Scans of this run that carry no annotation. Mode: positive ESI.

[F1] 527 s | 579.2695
[179.0761,2];[209.0890,2];[236.1280,2];[301.2113,100];[302.2141,16];[303.2127,2];[471.3069,2];[503.3007,2];[520.3586,2];[559.4288,2];[560.5308,2];[575.3842,2];[577.2826,2];[577.3483,3]

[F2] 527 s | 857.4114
[177.0895,4];[284.1642,5];[295.1917,7];[301.2112,100];[302.2130,41];[303.2157,7];[497.3975,8];[517.3262,5];[545.2849,7];[575.7805,5];[601.4252,6];[662.2283,5];[697.4199,5];[827.4986,5]

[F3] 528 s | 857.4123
[205.0485,6];[207.1053,7];[265.2545,7];[301.2101,100];[301.2625,8];[302.2134,12];[359.1613,7];[372.1137,5];[579.4329,8];[594.3258,7];[655.3843,6];[690.4895,5];[840.6566,6];[854.5347,8]

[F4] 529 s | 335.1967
[233.1502,35];[239.2327,28];[276.7265,31];[284.9501,34];[285.2247,41];[294.2348,63];[295.1887,45];[303.2329,40];[304.2432,30];[313.2058,100];[321.3135,31];[331.2135,78];[332.2201,28];[333.2446,64]

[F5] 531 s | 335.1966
[125.1371,37];[129.9872,42];[201.1301,41];[202.8582,36];[202.9999,40];[292.7840,44];[294.2345,39];[294.7349,47];[295.1895,100];[295.2411,37];[303.7331,70];[313.2057,97];[331.2130,40];[333.1997,53]

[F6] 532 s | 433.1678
[90.9781,39];[147.9985,36];[167.0364,44];[177.1143,34];[226.9513,100];[298.1411,34];[313.3072,36];[335.3080,35];[350.7204,39];[369.2325,37];[372.2118,35];[399.3214,34];[431.1745,50];[431.2827,36]

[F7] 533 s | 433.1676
[144.9589,39];[158.8850,32];[158.9622,32];[163.0636,39];[173.1273,38];[207.1065,38];[226.9520,100];[231.1349,41];[270.1661,33];[311.3009,51];[374.2649,33];[379.3756,40];[430.3924,39];[431.1763,36]

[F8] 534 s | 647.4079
[214.0252,8];[314.0685,8];[327.2528,10];[332.2759,9];[333.2379,8];[333.2758,13];[334.2012,8];[335.2910,100];[336.2946,15];[337.2990,12];[390.1686,9];[436.1418,9];[481.4425,8];[488.9325,8]

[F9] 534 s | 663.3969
[207.0951,6];[216.1586,6];[272.3062,5];[331.2701,5];[333.2756,7];[335.2926,100];[335.3359,6];[336.2969,25];[337.3059,10];[351.2850,74];[352.2907,16];[360.7982,6];[497.4276,5];[497.9293,7]

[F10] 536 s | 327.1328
[107.0850,51];[135.0015,51];[135.1010,51];[177.1623,46];[209.1912,52];[227.0899,54];[237.1828,89];[247.2380,79];[282.2841,52];[282.3175,48];[284.2947,100];[286.3101,80];[325.2001,87];[325.2725,50]

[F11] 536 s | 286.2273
[102.0971,6];[111.1153,5];[116.1081,5];[121.1056,5];[137.1325,7];[140.1175,5];[152.1528,6];[163.1528,6];[164.1481,6];[206.1914,5];[216.1941,5];[240.1835,7];[269.1828,5];[284.2953,100]

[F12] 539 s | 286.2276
[113.1338,6];[142.1314,6];[148.9563,6];[150.1317,7];[163.1194,6];[163.1551,6];[192.2061,7];[195.1723,7];[224.2555,10];[248.2437,11];[266.2537,19];[267.1944,6];[284.2949,100];[284.3382,10]

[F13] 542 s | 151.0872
[94.0712,6];[106.0842,9];[118.9599,9];[120.0774,12];[121.0877,7];[123.0997,10];[132.0784,8];[133.9811,8];[134.0971,23];[135.1050,100];[136.1037,9];[149.1336,6]

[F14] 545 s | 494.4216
[97.0653,62];[161.1355,80];[167.9766,63];[226.9480,100];[270.3117,51];[293.9264,67];[357.1674,62];[423.8574,59];[425.3440,62];[428.3267,52];[429.2167,53];[430.9088,59];[448.2690,54];[453.2588,52]

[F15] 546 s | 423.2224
[132.9973,73];[142.9359,69];[143.0060,73];[193.0847,69];[203.1763,65];[241.0662,80];[271.0764,65];[275.2039,79];[337.2133,63];[358.3119,63];[382.3508,72];[384.8375,69];[421.2200,83];[421.3270,100]

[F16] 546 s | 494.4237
[166.0940,64];[220.1503,67];[223.0891,62];[226.9549,63];[315.2231,63];[357.1414,58];[383.1451,63];[423.3408,79];[425.3438,60];[428.9821,59];[437.2401,100];[455.3629,58];[492.2885,68];[492.5472,79]

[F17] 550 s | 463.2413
[104.9847,59];[134.0922,54];[135.0016,43];[171.0576,42];[177.0918,82];[179.1119,40];[185.0489,42];[189.0852,46];[196.1498,44];[197.0828,49];[199.1742,47];[216.0977,42];[327.9452,41];[445.3691,100]

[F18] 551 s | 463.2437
[149.0298,54];[177.0898,100];[193.1377,51];[227.1144,52];[287.2008,56];[319.2234,56];[335.2182,51];[421.2326,56];[427.3567,52];[428.3624,81];[445.3687,65];[446.3848,80];[461.2175,53];[461.3608,69]

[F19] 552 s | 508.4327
[135.1197,80];[137.0604,65];[163.1504,59];[226.9493,58];[232.1259,65];[256.2944,70];[283.1645,58];[298.9465,55];[301.1216,58];[437.0911,62];[437.2367,100];[443.3064,68];[506.3543,55];[506.4304,85]

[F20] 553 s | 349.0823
[177.0723,60];[206.9752,63];[259.0829,52];[264.8298,66];[280.9016,55];[289.0446,53];[309.1056,53];[311.1735,63];[314.7712,62];[327.1058,49];[327.2199,66];[333.1186,66];[347.1748,100];[347.3183,84]

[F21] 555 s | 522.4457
[226.9487,31];[270.3164,100];[277.2112,34];[287.6957,40];[320.8549,36];[334.2159,32];[346.9999,31];[381.2925,34];[472.4379,37];[516.5102,38];[519.3453,43];[520.3632,67];[520.5906,32];[522.4428,32]

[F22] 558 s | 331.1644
[90.1034,44];[148.0374,52];[153.0082,58];[183.8621,79];[190.0138,50];[240.2666,47];[241.0693,52];[259.1148,42];[309.0529,43];[327.2279,65];[329.0791,90];[329.1127,100];[329.1601,44];[329.2008,59]

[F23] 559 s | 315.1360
[123.1166,38];[192.1842,38];[197.0787,41];[231.9132,36];[251.1966,43];[253.2477,47];[254.2590,88];[256.2613,46];[271.2622,100];[272.2684,78];[278.2826,36];[282.2437,40];[287.8883,47];[313.3391,50]

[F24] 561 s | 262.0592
[137.9749,100];[201.0176,91];[260.2530,89]

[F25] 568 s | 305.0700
[117.9576,93];[150.0251,78];[173.1280,82];[207.1159,80];[220.9252,80];[221.9557,65];[247.1358,76];[268.0549,75];[283.9287,100];[286.1866,96];[303.1052,73];[303.1599,55];[303.1904,67]

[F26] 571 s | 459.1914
[123.1179,33];[138.0594,38];[257.9378,34];[287.1196,34];[317.1806,61];[325.9770,33];[327.2754,57];[384.3387,37];[417.2636,34];[423.3752,47];[445.3047,33];[457.2512,82];[457.3340,83];[457.3641,100]

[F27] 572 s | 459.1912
[109.0671,48];[127.1469,40];[133.0871,50];[171.1123,44];[184.8864,51];[226.9493,43];[229.1913,39];[335.2589,40];[434.0966,45];[440.3716,41];[456.2981,54];[457.1949,41];[457.3142,51];[457.3680,100]

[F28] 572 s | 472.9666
[116.0531,16];[117.0516,9];[172.1144,61];[173.1252,9];[200.9544,9];[203.1852,8];[213.1127,10];[287.0421,7];[305.1825,8];[370.3418,7];[398.1901,7];[470.3024,12];[471.1055,100];[471.3135,12]

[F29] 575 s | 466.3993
[129.9920,42];[141.0942,40];[211.0979,47];[226.9518,37];[242.2838,75];[270.3102,42];[286.1352,47];[303.1479,42];[327.7252,34];[330.1248,37];[362.9297,36];[389.2221,39];[463.2813,100];[464.3670,38]

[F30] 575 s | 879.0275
[116.0560,3];[172.1150,22];[173.1167,3];[226.9508,3];[268.0298,5];[270.9766,3];[286.0351,4];[350.8026,3];[471.1047,100];[472.1063,28];[473.1020,46];[474.1061,14];[475.0989,14];[522.5963,3]

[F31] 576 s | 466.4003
[109.1022,30];[116.0630,38];[166.0914,28];[214.2568,28];[221.0014,36];[245.0995,32];[265.0132,31];[265.9619,39];[356.1566,33];[423.3170,48];[424.3316,45];[463.3018,80];[463.7706,100];[464.2845,39]

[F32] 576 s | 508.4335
[157.0493,69];[172.1182,61];[209.0270,51];[226.9488,78];[241.7928,64];[243.1748,57];[272.3261,52];[306.8949,57];[327.8725,53];[372.8997,65];[437.2357,62];[439.1463,68];[463.2784,52];[471.1066,100]

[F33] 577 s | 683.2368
[200.9556,69];[243.2369,66];[257.1324,95];[270.9813,100];[312.2375,67];[327.2602,66];[354.2401,75];[386.3183,70];[449.3273,67];[463.2313,69];[478.9136,66];[620.3947,80];[680.9836,69];[681.4072,88]

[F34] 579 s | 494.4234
[109.9706,28];[201.1248,33];[221.9253,26];[226.9457,56];[242.2880,34];[270.3101,47];[288.9234,44];[312.9622,28];[320.8621,27];[377.3280,28];[454.3440,29];[474.3411,28];[492.3123,37];[492.5470,100]

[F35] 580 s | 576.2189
[107.9702,54];[157.0867,53];[226.9527,87];[284.1123,58];[303.9072,52];[380.8851,52];[419.2324,51];[485.2798,57];[508.3254,63];[541.0919,61];[565.3976,100];[573.8991,70];[573.9709,55];[574.3988,77]

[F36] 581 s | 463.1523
[119.0838,64];[137.0578,53];[249.1318,65];[256.9474,49];[290.1923,60];[326.8787,56];[326.9939,51];[327.9229,100];[331.1706,49];[355.2296,69];[359.2315,58];[380.2019,57];[460.7931,53];[461.3519,80]

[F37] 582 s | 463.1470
[141.9560,45];[149.0318,46];[207.1783,47];[225.1059,40];[245.1213,43];[303.2727,41];[349.3096,42];[393.2093,80];[394.2083,41];[460.4301,95];[460.8136,100];[461.2871,61];[461.3257,64];[461.3576,66]

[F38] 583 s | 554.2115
[133.0846,24];[200.9867,20];[340.3574,28];[341.2441,22];[406.2672,20];[417.2344,29];[510.4141,20];[515.1819,20];[543.3817,37];[550.5939,34];[551.3528,100];[551.6301,28];[551.8926,26];[552.3663,43]

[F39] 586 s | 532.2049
[189.0849,42];[207.1153,43];[226.9511,100];[256.0805,44];[300.9242,37];[375.2244,43];[395.1967,37];[465.2166,64];[521.8698,68];[522.3612,39];[527.7712,49];[529.4034,67];[529.8220,48];[529.8821,53]

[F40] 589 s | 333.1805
[149.0196,60];[197.9680,48];[206.1255,49];[257.0941,47];[265.9664,51];[286.2833,53];[287.1594,43];[314.2697,51];[315.2865,52];[331.1886,49];[331.2203,100]

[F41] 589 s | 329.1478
[95.0855,36];[131.1061,33];[145.1269,35];[171.0052,31];[230.2101,37];[239.1265,31];[267.2710,62];[268.2719,31];[285.2802,71];[286.2845,100];[295.9154,30];[327.1342,40];[327.2673,31];[329.1512,37]

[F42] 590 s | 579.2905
[111.0837,42];[149.1362,42];[154.0980,43];[227.0897,41];[243.0817,40];[270.2839,62];[274.0990,43];[275.1888,42];[309.2400,100];[310.2341,46];[495.3750,77];[576.3923,60];[576.8835,49];[577.4139,51]

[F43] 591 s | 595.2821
[153.0903,71];[277.2082,64];[291.1908,39];[293.2115,94];[294.2089,36];[309.2414,60];[381.2613,93];[421.3338,45];[423.3133,43];[437.3249,42];[449.3612,100];[451.3431,35];[521.3737,66];[593.4362,47]

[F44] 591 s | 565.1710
[158.9647,71];[179.0753,48];[261.1259,42];[267.2646,100];[309.2079,54];[316.2203,47];[333.2709,46];[430.9102,64];[439.3106,45];[529.8013,48];[548.2910,48];[562.4117,67];[563.3430,53];[563.4285,96]

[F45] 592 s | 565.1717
[95.0816,32];[111.0439,33];[184.8835,32];[195.1030,33];[226.9556,43];[241.1063,33];[267.2728,70];[282.2830,35];[362.9172,38];[385.2709,35];[430.9171,51];[562.3619,37];[563.3557,43];[563.4373,100]

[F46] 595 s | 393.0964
[149.0237,100];[165.1595,77];[288.2030,71];[329.1319,83];[341.3117,94];[349.2693,69];[349.3289,73];[350.1700,96];[375.3342,79];[390.1971,83];[390.2403,98];[391.2190,46];[391.3104,67]

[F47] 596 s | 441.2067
[93.0686,25];[183.0699,28];[226.9507,24];[229.2032,25];[238.9023,29];[265.9637,48];[275.1215,26];[283.2648,23];[306.8916,24];[399.2588,25];[438.2345,35];[439.2393,31];[439.2840,55];[439.3609,100]

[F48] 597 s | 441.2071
[149.1535,53];[191.1404,51];[209.1281,59];[217.1287,50];[235.1371,50];[247.0917,59];[271.1554,60];[318.0742,49];[353.1104,50];[355.2513,59];[438.2483,74];[438.4991,62];[439.3029,49];[439.3488,100]

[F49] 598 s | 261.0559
[127.8884,41];[173.1147,65];[201.0688,59];[226.1375,48];[259.0777,100];[259.1165,47];[259.1792,50]

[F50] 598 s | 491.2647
[113.0579,72];[135.0803,69];[173.0832,72];[268.2990,62];[286.3141,59];[356.2674,62];[397.7968,81];[417.0154,59];[477.2969,65];[488.3351,76];[488.3850,100];[488.8265,62];[489.1979,61];[489.3413,87]

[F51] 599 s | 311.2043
[101.0622,38];[125.1353,36];[129.0952,37];[148.1030,39];[153.1314,77];[163.1553,62];[167.1432,44];[168.1781,45];[185.1462,36];[253.2005,40];[264.1978,39];[278.1767,39];[309.1335,100];[309.2018,70]

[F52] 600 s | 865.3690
[159.0656,44];[226.9539,100];[333.1360,51];[343.2215,44];[383.1134,44];[413.2597,44];[430.9126,45];[498.8999,60];[592.8358,51];[659.9038,50];[699.5010,44];[736.4344,51];[862.5380,50];[863.5825,43]

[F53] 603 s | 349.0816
[148.9980,45];[203.0688,53];[249.1637,61];[276.1659,42];[281.9401,56];[293.2791,39];[311.2929,43];[326.1746,45];[331.3270,43];[347.1276,28];[347.2480,100];[347.2861,39]

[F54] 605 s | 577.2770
[167.0391,57];[192.1815,70];[226.9578,75];[253.9006,56];[254.1384,67];[275.2303,53];[291.1948,100];[306.8911,56];[309.2419,91];[371.1662,55];[439.1479,59];[540.3470,57];[575.3672,75];[575.4056,64]

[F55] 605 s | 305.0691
[157.1017,43];[158.9629,52];[184.1752,51];[303.0995,90];[303.1512,44];[303.1977,100]

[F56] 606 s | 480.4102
[131.0856,9];[158.9631,8];[189.0137,7];[210.9764,8];[224.7924,8];[226.9487,7];[254.2843,14];[297.1490,8];[311.2957,8];[324.2575,7];[413.2640,100];[414.2625,26];[415.2814,7];[447.2837,8]

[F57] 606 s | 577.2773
[173.0724,54];[189.1423,51];[291.1924,76];[320.2956,74];[413.2641,55];[442.8545,52];[497.2947,48];[502.8797,48];[515.8728,52];[527.9475,53];[534.6030,48];[536.5741,52];[575.3681,80];[575.4135,100]

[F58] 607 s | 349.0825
[165.0160,58];[170.9765,44];[273.1049,39];[311.1167,41];[311.3203,37];[346.1664,44];[347.1235,42];[347.2930,100];[347.3336,46]

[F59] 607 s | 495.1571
[107.9640,31];[153.0499,30];[158.9614,56];[226.9511,100];[242.2849,48];[258.2536,33];[279.1230,27];[329.9331,30];[362.9254,34];[413.2669,57];[415.2771,28];[463.7795,33];[475.3230,30];[492.5521,28]

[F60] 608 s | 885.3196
[301.1385,5];[413.2654,41];[414.2681,9];[415.2714,2];[430.9088,2];[494.5624,9];[495.2993,100];[495.5678,6];[496.3021,39];[496.5804,2];[497.3090,4];[513.3136,2];[883.5739,3]

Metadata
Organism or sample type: Cyanobacteria
MS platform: maXis
Preparation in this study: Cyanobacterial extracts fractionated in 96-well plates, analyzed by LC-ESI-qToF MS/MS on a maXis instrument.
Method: LC-ESI-qToF MS/MS, maXis
Dataset: Cyanobacteria
